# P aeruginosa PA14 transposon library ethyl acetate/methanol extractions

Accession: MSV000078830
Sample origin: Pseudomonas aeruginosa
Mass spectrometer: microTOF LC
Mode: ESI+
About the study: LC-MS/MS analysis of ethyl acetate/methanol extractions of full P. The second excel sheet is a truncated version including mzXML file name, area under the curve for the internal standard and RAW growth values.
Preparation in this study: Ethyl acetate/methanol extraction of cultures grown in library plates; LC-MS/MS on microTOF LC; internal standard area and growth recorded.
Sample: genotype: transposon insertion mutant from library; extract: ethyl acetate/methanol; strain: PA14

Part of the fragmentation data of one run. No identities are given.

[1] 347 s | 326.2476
mz:326.247 int:100; mz:184.075 int:20; mz:172.075 int:16; mz:186.087 int:15; mz:185.078 int:13; mz:159.065 int:10; mz:190.027 int:9; mz:144.047 int:7; mz:160.071 int:6; mz:167.066 int:5; mz:240.148 int:4; mz:174.033 int:4; mz:112.986 int:3; mz:100.021 int:3; mz:168.089 int:3; mz:187.097 int:3; mz:206.032 int:3

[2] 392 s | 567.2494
mz:294.059 int:100; mz:265.255 int:26; mz:567.246 int:22; mz:295.067 int:19; mz:247.244 int:16; mz:121.101 int:16; mz:283.272 int:12; mz:83.085 int:11; mz:286.188 int:10; mz:530.493 int:10; mz:270.181 int:9; mz:303.136 int:9; mz:151.152 int:9; mz:191.184 int:9; mz:205.191 int:8; mz:85.101 int:8; mz:294.170 int:8; mz:266.254 int:8; mz:287.204 int:8; mz:284.300 int:7; mz:368.347 int:7; mz:95.085 int:7

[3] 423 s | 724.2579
mz:683.232 int:100; mz:685.234 int:41; mz:684.235 int:38; mz:667.199 int:17; mz:415.107 int:12; mz:359.048 int:7; mz:493.154 int:7; mz:399.074 int:6; mz:686.233 int:6; mz:627.165 int:5; mz:668.207 int:4; mz:669.201 int:4; mz:433.122 int:4; mz:685.422 int:4; mz:333.033 int:3; mz:281.091 int:3; mz:417.123 int:3; mz:437.099 int:2; mz:687.231 int:2; mz:416.120 int:2; mz:226.954 int:2; mz:236.948 int:2

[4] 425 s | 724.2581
mz:683.233 int:100; mz:685.232 int:52; mz:684.236 int:35; mz:667.198 int:18; mz:686.226 int:13; mz:415.110 int:11; mz:433.122 int:8; mz:668.202 int:8; mz:359.048 int:7; mz:669.198 int:7; mz:627.169 int:7; mz:399.084 int:5; mz:417.108 int:5; mz:241.200 int:5; mz:223.058 int:4; mz:721.350 int:4; mz:549.218 int:4; mz:279.116 int:4; mz:349.064 int:4; mz:687.219 int:4; mz:302.990 int:4; mz:333.045 int:4

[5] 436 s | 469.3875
mz:469.387 int:100; mz:368.348 int:19; mz:311.302 int:10; mz:263.134 int:8; mz:246.210 int:6; mz:467.338 int:6; mz:107.969 int:5

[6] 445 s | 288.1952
mz:288.192 int:100; mz:286.180 int:50; mz:186.054 int:26; mz:188.073 int:18; mz:175.062 int:16; mz:146.059 int:10; mz:176.070 int:10; mz:158.062 int:9; mz:216.107 int:9; mz:187.053 int:8; mz:147.066 int:7; mz:159.069 int:7; mz:178.059 int:7; mz:174.050 int:6; mz:131.069 int:6; mz:162.057 int:5

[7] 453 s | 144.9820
mz:121.967 int:100; mz:123.967 int:15; mz:105.951 int:11; mz:131.965 int:8; mz:133.960 int:6

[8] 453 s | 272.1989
mz:272.199 int:100; mz:159.065 int:46; mz:270.184 int:24; mz:184.073 int:19; mz:185.081 int:19; mz:172.073 int:15; mz:175.064 int:15; mz:188.067 int:12; mz:147.065 int:10; mz:168.085 int:8; mz:228.131 int:7; mz:160.065 int:6; mz:146.062 int:6; mz:186.073 int:5; mz:183.093 int:4

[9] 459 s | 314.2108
mz:175.060 int:100; mz:312.194 int:83; mz:188.069 int:46; mz:174.053 int:42; mz:203.088 int:38; mz:115.035 int:25; mz:90.094 int:23; mz:172.079 int:22; mz:196.064 int:22; mz:162.070 int:17; mz:159.074 int:16; mz:294.192 int:16

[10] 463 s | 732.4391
mz:732.443 int:100; mz:526.273 int:46; mz:527.280 int:19; mz:258.151 int:17; mz:676.379 int:8; mz:677.381 int:8; mz:470.208 int:7; mz:459.259 int:7; mz:426.187 int:6; mz:338.118 int:6; mz:240.142 int:5; mz:658.365 int:4; mz:172.074 int:4; mz:260.171 int:3; mz:403.202 int:3; mz:191.139 int:3; mz:620.319 int:3; mz:714.426 int:3; mz:217.130 int:2; mz:287.184 int:2; mz:320.104 int:2; mz:452.200 int:2

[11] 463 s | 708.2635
mz:667.242 int:100; mz:668.243 int:37; mz:669.237 int:36; mz:651.212 int:13; mz:670.233 int:13; mz:383.088 int:10; mz:317.039 int:9; mz:333.056 int:8; mz:299.025 int:8; mz:433.127 int:7; mz:653.201 int:7; mz:685.258 int:6; mz:417.114 int:5; mz:334.068 int:4; mz:315.045 int:4; mz:279.122 int:3; mz:652.207 int:3; mz:637.162 int:3; mz:671.228 int:3; mz:335.041 int:3; mz:415.103 int:3; mz:463.060 int:3

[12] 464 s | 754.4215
mz:754.425 int:100; mz:448.164 int:69; mz:669.243 int:35; mz:638.306 int:31; mz:406.149 int:20; mz:596.252 int:20; mz:385.204 int:18; mz:346.207 int:18; mz:286.170 int:15; mz:532.263 int:14; mz:670.267 int:14; mz:597.266 int:13; mz:653.320 int:13; mz:328.137 int:12; mz:392.148 int:12; mz:401.774 int:12; mz:257.981 int:11; mz:671.243 int:11; mz:158.962 int:11; mz:137.055 int:10; mz:173.127 int:10; mz:497.266 int:10

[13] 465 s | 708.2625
mz:667.236 int:100; mz:668.239 int:41; mz:669.233 int:37; mz:651.198 int:21; mz:670.238 int:17; mz:299.028 int:14; mz:317.035 int:12; mz:383.084 int:10; mz:685.246 int:9; mz:445.035 int:8; mz:433.110 int:8; mz:653.198 int:8; mz:671.217 int:8; mz:415.106 int:7; mz:345.056 int:6; mz:260.165 int:6; mz:652.189 int:6; mz:333.055 int:6; mz:688.250 int:6; mz:335.066 int:6; mz:379.055 int:6; mz:417.125 int:5

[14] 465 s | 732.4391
mz:732.442 int:100; mz:526.276 int:67; mz:527.272 int:46; mz:258.153 int:39; mz:676.380 int:27; mz:173.093 int:20; mz:426.187 int:15; mz:338.113 int:11; mz:677.371 int:11; mz:230.159 int:10; mz:489.013 int:10; mz:147.112 int:10; mz:286.169 int:10; mz:172.071 int:9; mz:729.484 int:9; mz:144.044 int:9; mz:216.141 int:9; mz:241.136 int:9; mz:312.306 int:9; mz:460.257 int:9; mz:464.835 int:9; mz:522.202 int:9

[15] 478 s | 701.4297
mz:701.434 int:100; mz:226.947 int:28; mz:284.166 int:8; mz:260.164 int:6; mz:590.562 int:6; mz:244.144 int:6; mz:498.941 int:6; mz:699.539 int:6; mz:654.946 int:5; mz:228.161 int:5; mz:407.284 int:5; mz:417.927 int:5; mz:481.275 int:5

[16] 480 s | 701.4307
mz:701.429 int:100; mz:226.946 int:10; mz:182.155 int:7; mz:362.934 int:7; mz:294.924 int:6; mz:620.485 int:5; mz:260.164 int:5; mz:244.139 int:5; mz:158.960 int:5; mz:430.926 int:5; mz:226.756 int:4; mz:474.918 int:4; mz:262.162 int:4; mz:363.918 int:4; mz:388.329 int:4; mz:698.666 int:4; mz:699.399 int:2

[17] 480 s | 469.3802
mz:368.350 int:100; mz:311.294 int:65; mz:102.090 int:11; mz:230.099 int:10; mz:369.354 int:8; mz:467.805 int:8; mz:240.917 int:8; mz:370.354 int:8; mz:162.053 int:8; mz:158.968 int:8; mz:310.313 int:8; mz:394.364 int:8; mz:467.378 int:8; mz:312.288 int:7; mz:328.313 int:7; mz:288.187 int:6; mz:287.182 int:5; mz:313.199 int:5

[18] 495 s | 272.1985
mz:272.198 int:100; mz:184.077 int:77; mz:270.183 int:61; mz:159.067 int:36; mz:172.077 int:28; mz:185.081 int:23; mz:168.080 int:12; mz:175.051 int:11; mz:173.066 int:10; mz:200.087 int:10; mz:186.055 int:9; mz:257.139 int:8; mz:160.063 int:8; mz:202.079 int:6; mz:174.057 int:6; mz:189.075 int:6; mz:230.079 int:6

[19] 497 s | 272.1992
mz:272.198 int:100; mz:270.183 int:54; mz:184.077 int:47; mz:172.076 int:22; mz:185.076 int:21; mz:159.069 int:14; mz:228.108 int:8; mz:161.081 int:6; mz:188.074 int:6; mz:200.100 int:6; mz:202.089 int:6; mz:132.078 int:6; mz:158.062 int:6; mz:173.088 int:6; mz:186.082 int:6; mz:198.090 int:5; mz:208.887 int:5; mz:175.077 int:5

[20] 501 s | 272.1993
mz:272.198 int:100; mz:159.066 int:41; mz:172.078 int:23; mz:184.076 int:23; mz:270.180 int:23; mz:185.082 int:21; mz:186.089 int:18; mz:160.067 int:14; mz:175.065 int:14; mz:187.066 int:8; mz:270.308 int:7; mz:147.057 int:7; mz:198.086 int:5; mz:188.061 int:5
